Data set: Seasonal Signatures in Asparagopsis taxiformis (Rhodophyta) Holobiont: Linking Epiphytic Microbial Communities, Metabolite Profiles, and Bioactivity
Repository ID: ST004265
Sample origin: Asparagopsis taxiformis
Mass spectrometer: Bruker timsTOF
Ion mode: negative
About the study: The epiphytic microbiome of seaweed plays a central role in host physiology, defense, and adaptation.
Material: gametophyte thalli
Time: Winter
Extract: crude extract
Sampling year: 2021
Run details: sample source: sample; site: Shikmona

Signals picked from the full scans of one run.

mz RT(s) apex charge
287.126 26 4.6e3 -
331.115 26 4.4e3 -
142.998 26 3.6e3 -
142.917 26 3.3e3 -
298.686 28 4.4e3 -
225.994 28 4.4e3 -
298.805 28 4.4e3 -
209.004 28 3.5e3 -
390.765 28 3.4e3 -
206.010 28 2.9e3 -
340.988 28 2.9e3 -
185.008 30 4.5e3 -
145.062 30 4.2e3 -
477.026 30 4.1e3 -
380.747 30 4.1e3 -
148.904 30 4.1e3 -
178.893 30 3.9e3 -
106.972 30 3.6e3 -
365.917 30 3.2e3 -
172.062 30 3.2e3 -
345.007 30 2.9e3 -
447.034 32 4.3e3 -
313.037 32 4.1e3 -
581.091 32 3.6e3 -
458.896 32 3.2e3 -
102.957 32 2.2e3 -
384.845 34 4.1e3 -
436.992 34 3.9e3 -
260.982 34 3.7e3 -
393.043 34 3.5e3 -
134.986 34 3.4e3 -
294.948 34 3.3e3 -
392.766 34 3.0e3 -
477.097 35 4.4e3 -
356.874 35 4.3e3 -
425.040 35 4.2e3 -
323.023 35 4.2e3 -
247.979 35 3.8e3 -
346.672 35 2.6e3 -
344.675 37 4.5e3 -
236.992 37 4.2e3 -
287.011 37 3.7e3 -
342.676 37 3.4e3 -
115.025 37 3.2e3 -
485.050 37 3.2e3 -
234.976 37 2.8e3 -
144.999 37 2.4e3 -
298.726 37 2.2e3 -
447.772 37 1.7e3 -
344.999 39 3.0e3 -
173.013 39 3.0e3 -
156.888 39 2.7e3 -
154.891 39 2.4e3 -
132.982 39 2.0e3 -
374.992 39 1.6e3 -
112.986 41 1.9e3 -
394.657 43 2.9e3 -
388.663 43 2.8e3 -
292.773 43 2.1e3 -
194.942 43 1.7e3 -
140.952 44 2.7e3 -
142.948 46 2.2e3 -
111.930 48 3.9e3 -
435.652 52 3.7e3 -
309.823 52 1.8e3 -
515.567 52 1.2e3 -
256.846 53 4.1e3 -
254.818 53 3.1e3 -
444.642 53 1.8e3 -
439.647 54 4.4e3 -
311.745 54 2.9e3 -
255.233 55 1.4e3 -
441.645 60 2.0e3 -
128.893 79 1.4e3 -
228.829 86 1.1e3 -
122.941 89 1.7e3 -
132.983 89 1.0e3 -
170.845 91 1.5e3 -
338.740 93 2.0e3 -
174.841 99 1.2e3 -
234.976 108 1.5e3 -
561.558 112 1.2e3 -
750.393 113 1.3e3 -
311.745 114 1.7e3 -
128.893 116 1.4e3 -
449.650 118 2.4e3 -
204.865 118 1.6e3 -
255.233 125 1.3e3 -
404.725 126 4.2e3 -
376.725 132 1.8e3 -
255.233 137 1.3e3 -
426.693 143 4.4e3 -
224.836 147 1.9e3 -
228.830 147 1.2e3 -
316.792 149 1.3e3 -
227.831 155 4.0e3 -
166.898 156 2.7e3 -
203.023 157 1.1e3 -
255.233 159 1.2e3 -
244.932 165 2.5e3 -
228.813 171 3.7e3 -
230.811 172 3.0e3 -
250.812 178 2.0e3 -
128.893 180 1.6e3 -
255.233 180 1.2e3 -
170.845 181 2.1e3 -
216.833 183 2.0e3 -
246.817 189 1.3e3 -
248.756 190 4.0e3 -
174.841 190 2.1e3 -
117.929 192 1.2e3 -
255.233 202 1.4e3 -
354.720 203 2.5e3 -
248.815 204 2.6e3 -
400.707 204 1.4e3 -
118.953 210 1.4e3 -
356.718 213 2.6e3 -
296.742 213 1.6e3 -
192.879 214 4.2e3 -
358.716 215 1.3e3 -
184.823 217 3.7e3 -
324.728 217 2.6e3 -
196.873 218 3.3e3 -
180.827 221 4.1e3 -
138.875 225 1.4e3 -
400.708 230 1.2e3 -
170.845 235 1.2e3 -
372.823 240 1.4e3 -
288.888 245 1.2e3 -
156.943 246 1.4e3 -
116.893 248 3.3e3 -
114.895 250 3.0e3 -
138.875 250 1.4e3 -
194.906 251 3.1e3 -
242.821 251 1.7e3 -
276.808 251 1.6e3 -
141.017 253 3.7e3 -
394.851 254 1.9e3 -
204.914 255 1.5e3 -
246.930 256 1.4e3 -
222.915 257 3.4e3 -
420.188 257 3.3e3 -
312.824 260 1.6e3 -
328.880 262 2.5e3 -
368.891 262 1.7e3 -
156.943 262 1.5e3 -
370.889 264 2.3e3 -
437.193 266 1.4e3 -
144.965 267 1.2e3 -
434.844 267 1.1e3 -
288.888 269 1.1e3 -
286.771 273 2.5e3 -
280.778 274 2.7e3 -
412.842 275 2.2e3 -
414.839 276 2.9e3 -
144.046 277 1.3e3 -
416.838 278 2.5e3 -
304.932 278 1.8e3 -
460.786 285 2.3e3 -
458.789 286 2.9e3 -
340.750 286 1.9e3 -
338.752 288 3.1e3 -
134.895 288 1.3e3 -
336.754 289 3.1e3 -
294.762 289 3.0e3 -
292.764 289 2.9e3 -
368.746 289 1.5e3 -
366.747 291 4.1e3 -
362.751 291 1.5e3 -
364.749 293 4.3e3 -
504.736 293 1.8e3 -
246.929 295 1.2e3 -
430.828 296 4.3e3 -
502.738 296 1.8e3 -
284.742 305 4.0e3 -
420.659 305 3.9e3 -
418.661 305 3.8e3 -
288.738 305 3.2e3 -
332.726 305 2.1e3 -
490.646 305 1.9e3 -
492.643 305 1.7e3 -
416.663 305 1.5e3 -
422.656 305 1.4e3 -
230.807 306 4.1e3 -
544.558 306 2.8e3 -
306.784 306 2.6e3 -
232.802 306 2.6e3 -
546.555 306 2.3e3 -
334.725 306 2.1e3 -
284.815 306 1.6e3 -
462.632 307 3.9e3 -
458.636 307 3.6e3 -
368.776 310 4.6e3 -
370.773 310 4.5e3 -
274.753 310 2.2e3 -
138.940 310 1.5e3 -
350.734 312 4.5e3 -
256.886 312 3.0e3 -
220.874 312 2.1e3 -
299.045 312 2.1e3 -
276.752 312 1.9e3 -
224.868 312 1.7e3 -
276.793 313 4.0e3 -
222.871 313 3.0e3 -
210.899 313 2.4e3 -
232.847 313 1.9e3 -
208.901 313 1.8e3 -
272.796 313 1.7e3 -
312.823 315 1.7e3 -
349.202 315 1.4e3 -
332.720 316 1.4e3 -
324.728 317 3.8e3 -
404.695 317 2.8e3 -
301.052 317 1.9e3 -
506.574 319 4.6e3 -
404.636 319 4.1e3 -
478.618 319 2.6e3 -
242.749 319 2.3e3 -
298.839 319 2.3e3 -
194.804 319 2.1e3 -
236.756 319 2.0e3 -
410.629 319 1.7e3 -
219.070 320 2.7e3 -
480.616 320 2.3e3 -
266.820 320 1.8e3 -
261.060 321 3.8e3 -
370.716 322 4.3e3 -
221.067 322 3.5e3 -
364.722 322 2.8e3 -
331.130 322 2.0e3 -
288.809 322 1.9e3 -
286.811 322 1.5e3 -
538.545 324 2.4e3 -
498.126 325 2.7e3 -
500.124 325 2.4e3 -
546.112 325 2.3e3 -
540.542 325 2.1e3 -
480.174 325 1.6e3 -
228.851 326 2.4e3 -
313.119 326 1.6e3 -
308.773 328 2.1e3 -
314.766 328 2.1e3 -
220.147 329 4.2e3 -
333.207 333 2.7e3 -
263.165 333 2.6e3 -
356.718 333 1.6e3 -
144.965 334 1.6e3 -
640.509 335 2.7e3 -
642.508 336 2.9e3 -
644.506 336 1.7e3 -
221.085 337 4.5e3 -
194.906 337 2.4e3 -
305.175 337 2.0e3 -
394.851 339 1.5e3 -
393.167 340 2.4e3 -
238.835 340 2.0e3 -
244.875 340 1.4e3 -
184.863 340 1.1e3 -
496.590 341 4.5e3 -
490.596 341 4.4e3 -
240.833 341 2.8e3 -
242.831 341 1.8e3 -
138.875 341 1.8e3 -
182.989 341 1.4e3 -
572.551 341 1.4e3 -
440.643 342 1.6e3 -
315.135 344 2.3e3 -
492.626 344 1.8e3 -
490.627 345 1.8e3 -
161.100 346 1.7e3 -
244.906 346 1.6e3 -
544.576 347 3.0e3 -
460.654 347 1.7e3 -
465.703 347 1.4e3 -
310.878 347 1.3e3 -
536.584 348 3.2e3 -
140.978 349 2.7e3 -
458.656 349 1.4e3 -
335.223 350 1.6e3 -
431.049 350 1.6e3 -
380.944 350 1.6e3 -
525.016 351 1.7e3 -
393.167 351 1.1e3 -
400.868 352 3.4e3 -
100.986 352 2.1e3 -
204.913 353 2.1e3 -
136.877 354 1.4e3 -
578.594 356 1.4e3 -
350.871 356 1.4e3 -
230.811 357 2.3e3 -
580.592 357 1.6e3 -
444.239 358 2.3e3 -
497.167 358 1.3e3 -
276.799 359 3.5e3 -
167.107 359 2.5e3 -
312.914 360 3.1e3 -
267.196 360 1.6e3 -
440.860 360 1.5e3 -
182.989 361 1.4e3 -
394.851 361 1.4e3 -
184.864 361 1.4e3 -
370.675 362 3.3e3 -
171.139 363 3.9e3 -
374.670 363 3.0e3 -
372.713 365 4.3e3 -
286.740 365 3.5e3 -
126.032 366 2.0e3 -
284.742 366 1.9e3 -
335.223 366 1.7e3 -
162.960 368 2.1e3 -
114.934 368 2.0e3 -
288.738 368 1.8e3 -
236.106 368 1.7e3 -
330.743 371 1.5e3 -
178.844 373 4.1e3 -
206.155 373 3.7e3 -
292.764 373 2.3e3 -
180.842 375 4.2e3 -
722.396 375 2.8e3 -
678.406 375 2.8e3 -
720.398 375 2.6e3 -
442.658 375 2.4e3 -
724.394 375 2.0e3 -
610.496 376 4.4e3 -
658.483 376 4.4e3 -
494.592 376 4.1e3 -
492.593 376 4.0e3 -
440.660 376 3.6e3 -
438.662 376 2.6e3 -
656.487 378 4.6e3 -
266.808 378 2.9e3 -
222.818 378 2.8e3 -
490.596 378 2.2e3 -
496.589 378 1.9e3 -
220.819 378 1.2e3 -
269.212 379 4.6e3 -
239.060 381 2.3e3 -
230.811 381 2.1e3 -
144.965 382 1.4e3 -
294.762 384 2.5e3 -
100.986 384 2.1e3 -
334.897 385 4.1e3 -
294.904 385 3.6e3 -
312.915 385 2.5e3 -
400.868 386 2.9e3 -
122.968 387 4.5e3 -
138.875 387 1.5e3 -
589.031 388 2.9e3 -
194.906 388 1.4e3 -
138.911 388 1.2e3 -
549.561 389 2.3e3 -
230.811 389 2.1e3 -
553.557 389 1.4e3 -
551.559 390 2.4e3 -
656.523 390 2.4e3 -
267.197 390 2.0e3 -
658.523 390 1.9e3 -
654.524 390 1.9e3 -
440.860 391 1.1e3 -
293.212 392 1.9e3 -
222.916 392 1.2e3 -
549.236 393 3.2e3 -
228.813 393 2.0e3 -
204.913 394 1.8e3 -
388.686 396 4.6e3 -
430.696 396 4.5e3 -
434.692 396 3.4e3 -
420.659 397 2.9e3 -
265.108 398 3.9e3 -
622.994 398 2.2e3 -
114.934 398 1.9e3 -
480.971 399 3.5e3 -
236.755 399 2.9e3 -
242.750 401 2.6e3 -
273.207 401 1.5e3 -
288.739 401 1.3e3 -
284.742 401 1.3e3 -
416.664 401 1.2e3 -
334.206 402 4.1e3 -
285.207 402 1.5e3 -
255.233 402 1.3e3 -
418.661 403 2.6e3 -
337.146 403 1.8e3 -
295.228 406 2.8e3 -
263.133 406 2.4e3 -
162.960 406 1.8e3 -
216.833 406 1.4e3 -
737.126 407 1.8e3 -
244.906 407 1.5e3 -
541.271 408 2.0e3 -
267.197 409 2.2e3 -
539.272 410 2.7e3 -
561.254 410 2.4e3 -
256.846 413 3.0e3 -
260.842 414 3.5e3 -
276.141 414 2.2e3 -
457.128 416 4.0e3 -
455.142 416 3.8e3 -
293.213 416 3.7e3 -
563.269 416 3.7e3 -
